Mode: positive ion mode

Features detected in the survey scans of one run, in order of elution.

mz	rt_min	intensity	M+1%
99.513	6.22	4.8e3	-
139.017	6.22	3.8e3	-
133.063	6.22	3.7e3	-
337.273	6.23	6.5e3	-
124.086	6.23	3.1e4	-
184.002	6.23	9.6e3	-
231.907	6.23	5.0e3	-
603.531	6.23	3.7e3	-
149.082	6.23	3.6e3	-
303.231	6.24	2.2e4	21
272.936	6.24	6.0e3	-
359.191	6.24	4.3e3	26
282.903	6.24	3.9e3	-
504.309	6.24	7.8e3	28
91.505	6.24	6.1e3	-
285.221	6.24	4.1e3	-
327.234	6.25	5.0e3	-
225.911	6.25	4.2e3	-
229.142	6.25	4.2e3	-
796.536	6.25	1.2e4	38
630.309	6.25	4.2e3	33
292.654	6.26	2.4e4	31
288.600	6.26	8.5e3	-
151.095	6.26	7.7e3	-
780.547	6.26	3.9e3	-
291.254	6.27	3.0e4	16
255.628	6.27	2.6e4	23
336.309	6.27	2.0e4	-
538.245	6.27	1.7e4	30
555.236	6.27	8.4e3	-
265.596	6.27	7.6e3	-
474.261	6.27	6.0e3	-
560.222	6.27	6.0e3	-
365.135	6.27	6.0e3	-
329.208	6.27	5.9e3	-
327.231	6.27	5.8e3	-
380.336	6.27	5.7e3	-
600.353	6.27	5.3e3	-
725.555	6.27	4.6e3	-
622.196	6.27	4.0e3	-
335.278	6.27	2.7e4	-
603.298	6.27	2.0e4	27
490.224	6.27	1.8e4	21
454.788	6.27	1.5e4	-
433.231	6.27	1.4e4	19
757.469	6.27	1.3e4	-
472.214	6.27	1.1e4	-
492.741	6.27	7.6e3	-
510.212	6.27	7.3e3	-
465.278	6.27	6.3e3	61
467.206	6.27	5.2e3	-
238.636	6.27	3.9e3	-
353.161	6.27	3.8e3	-
945.519	6.28	2.1e4	38
259.147	6.28	1.2e4	-
907.573	6.28	6.6e3	51
431.185	6.28	6.5e3	-
436.495	6.28	4.6e3	-
929.548	6.28	3.9e3	-
513.264	6.28	2.7e4	35
505.276	6.28	9.6e3	51
739.905	6.28	8.7e3	72
474.750	6.28	7.2e3	31
540.315	6.28	6.6e3	41
393.239	6.28	5.7e3	-
342.512	6.28	4.9e3	45
691.462	6.28	4.0e3	-
463.763	6.29	9.1e3	39
792.430	6.29	8.0e3	87
494.517	6.29	7.1e3	-
988.067	6.29	5.8e3	-
994.124	6.29	5.5e3	-
761.437	6.29	5.4e3	63
784.447	6.29	4.7e3	-
744.950	6.29	4.1e3	79
464.780	6.29	3.9e3	-
971.590	6.29	1.5e4	54
482.735	6.29	1.4e4	45
752.944	6.29	1.4e4	-
472.770	6.29	1.2e4	-
760.926	6.29	6.7e3	51
647.435	6.29	6.5e3	-
506.275	6.29	5.6e3	-
729.413	6.29	4.7e3	-
838.174	6.30	8.9e3	-
582.299	6.30	8.7e3	-
990.119	6.30	8.4e3	73
981.630	6.30	7.4e3	92
838.515	6.30	6.6e3	-
290.175	6.30	5.2e3	-
838.837	6.30	3.9e3	-
503.278	6.31	2.1e4	-
177.957	6.31	2.1e4	-
502.212	6.31	2.0e4	-
297.149	6.31	1.5e4	32
260.658	6.31	8.7e3	23
159.948	6.31	8.5e3	-
336.219	6.31	7.3e3	-
685.389	6.31	7.1e3	38
314.028	6.31	6.5e3	-
660.492	6.31	5.3e3	-
200.974	6.31	4.7e3	-
161.979	6.31	3.8e3	-
185.077	6.31	3.7e3	-
295.194	6.31	3.7e3	-
499.581	6.31	2.9e4	-
992.112	6.31	2.7e4	-
517.313	6.31	2.6e4	-
992.395	6.31	2.2e4	-
522.796	6.31	1.7e4	38
374.188	6.31	1.3e4	-
351.534	6.31	1.1e4	65
926.515	6.31	1.0e4	46
289.679	6.31	9.8e3	58
148.532	6.31	7.1e3	-
298.145	6.31	6.1e3	-
681.418	6.31	5.7e3	144
763.619	6.31	5.5e3	-
581.427	6.31	4.3e3	-
763.260	6.32	3.1e4	98
269.647	6.32	2.9e4	-
771.965	6.32	2.4e4	76
269.163	6.32	1.8e4	-
516.047	6.32	1.6e4	-
521.638	6.32	1.5e4	71
507.557	6.32	1.3e4	-
500.984	6.32	1.3e4	-
478.549	6.32	1.1e4	-
796.971	6.32	9.4e3	-
730.404	6.32	8.9e3	69
291.618	6.32	8.9e3	-
997.674	6.32	8.7e3	-
517.815	6.32	7.7e3	-
595.261	6.32	7.5e3	36
641.363	6.32	7.3e3	-
140.543	6.32	7.2e3	-
539.290	6.32	5.0e3	-
770.948	6.32	4.8e3	64
362.519	6.32	4.6e3	68
275.134	6.32	4.3e3	-
357.533	6.32	4.0e3	-
525.299	6.32	2.7e4	40
518.732	6.32	2.2e4	-
342.336	6.32	1.3e4	24
485.775	6.32	1.3e4	-
444.365	6.32	1.2e4	28
268.318	6.32	1.1e4	-
136.931	6.32	6.3e3	-
296.056	6.32	6.1e3	-
564.769	6.32	5.7e3	-
283.265	6.32	4.7e3	-
782.952	6.32	3.6e3	94
289.177	6.33	2.4e4	24
543.275	6.33	9.8e3	59
557.289	6.33	7.9e3	-
566.299	6.33	7.3e3	-
603.410	6.33	6.4e3	-
516.645	6.33	5.2e3	88
143.952	6.33	4.8e3	-
283.261	6.33	4.6e3	-
357.859	6.33	4.3e3	-
351.202	6.33	1.7e4	16
534.791	6.33	1.3e4	34
277.665	6.33	1.1e4	35
768.002	6.33	7.4e3	72
374.689	6.33	5.1e3	-
552.262	6.33	4.4e3	-
998.678	6.33	3.7e3	-
791.949	6.33	3.6e3	-
564.314	6.34	2.6e4	-
775.985	6.34	2.4e4	84
557.799	6.34	1.6e4	53
797.473	6.34	1.5e4	76
565.782	6.34	1.4e4	15
805.465	6.34	1.1e4	88
240.099	6.34	1.1e4	-
788.981	6.34	8.7e3	87
326.111	6.34	4.4e3	-
784.960	6.34	4.3e3	57
518.432	6.34	3.9e3	-
598.277	6.34	1.2e4	24
559.382	6.34	1.0e4	-
602.272	6.34	8.8e3	-
302.640	6.34	4.7e3	-
570.268	6.34	4.5e3	-
317.609	6.34	3.7e3	-
318.616	6.35	1.1e4	33
521.329	6.35	6.0e3	-
778.986	6.35	5.7e3	96
299.167	6.35	4.7e3	-
664.245	6.35	4.6e3	-
321.210	6.35	4.3e3	-
522.588	6.35	2.1e4	-
301.635	6.35	1.9e4	36
318.118	6.35	9.6e3	-
502.345	6.35	9.4e3	-
665.258	6.35	5.0e3	38
435.305	6.35	4.8e3	-
281.669	6.35	4.4e3	-
560.411	6.36	8.7e3	33
